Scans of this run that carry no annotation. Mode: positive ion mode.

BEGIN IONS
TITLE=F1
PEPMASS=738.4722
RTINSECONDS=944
738.472 35
597.453 11
287.204 100
259.209 6
95.086 3
END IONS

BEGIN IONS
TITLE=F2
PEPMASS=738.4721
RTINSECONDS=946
738.473 36
597.453 11
287.204 100
259.209 6
120.966 3
95.085 4
END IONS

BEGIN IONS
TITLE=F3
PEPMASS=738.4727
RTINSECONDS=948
738.473 35
597.454 11
287.204 100
259.209 7
164.008 3
120.966 4
97.101 3
83.085 4
END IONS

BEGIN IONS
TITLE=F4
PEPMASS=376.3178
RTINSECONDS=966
376.319 100
306.239 55
142.026 15
81.070 12
END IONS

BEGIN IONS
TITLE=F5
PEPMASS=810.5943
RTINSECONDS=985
810.596 61
808.578 17
605.550 6
265.252 4
184.073 14
146.982 100
86.096 15
END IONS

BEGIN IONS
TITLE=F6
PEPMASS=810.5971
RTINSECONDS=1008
810.595 62
808.580 16
627.532 5
605.550 6
184.073 16
146.982 100
86.096 17
END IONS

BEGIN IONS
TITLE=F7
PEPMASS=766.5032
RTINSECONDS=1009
766.503 50
625.484 12
315.235 26
301.219 15
287.204 100
97.101 4
81.070 4
END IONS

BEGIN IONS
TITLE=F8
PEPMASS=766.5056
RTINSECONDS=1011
766.503 54
625.484 13
315.235 32
301.219 16
287.204 100
97.101 4
END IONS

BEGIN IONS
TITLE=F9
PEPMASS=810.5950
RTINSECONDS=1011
810.596 63
808.581 14
627.533 4
605.552 6
184.074 16
146.982 100
86.096 16
END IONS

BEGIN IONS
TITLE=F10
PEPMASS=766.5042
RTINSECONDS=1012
766.505 55
625.486 14
315.235 42
301.220 17
287.204 100
259.209 5
97.101 4
83.085 4
END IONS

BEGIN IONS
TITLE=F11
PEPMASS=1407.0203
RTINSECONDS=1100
716.519 11
690.506 9
575.502 100
549.487 97
280.264 5
END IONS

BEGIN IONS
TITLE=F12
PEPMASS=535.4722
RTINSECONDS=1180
535.470 100
95.086 23
81.070 15
71.085 5
67.054 5
END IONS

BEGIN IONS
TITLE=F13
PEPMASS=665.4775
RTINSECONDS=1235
665.477 100
522.459 26
327.197 13
109.101 3
95.086 5
END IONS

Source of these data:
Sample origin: Vibrio
Mass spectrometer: impact II
Preparation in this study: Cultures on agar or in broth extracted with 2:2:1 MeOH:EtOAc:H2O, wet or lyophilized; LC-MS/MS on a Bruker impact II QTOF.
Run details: medium: agar; strain: Ps1-H3; extract: Wet
Study: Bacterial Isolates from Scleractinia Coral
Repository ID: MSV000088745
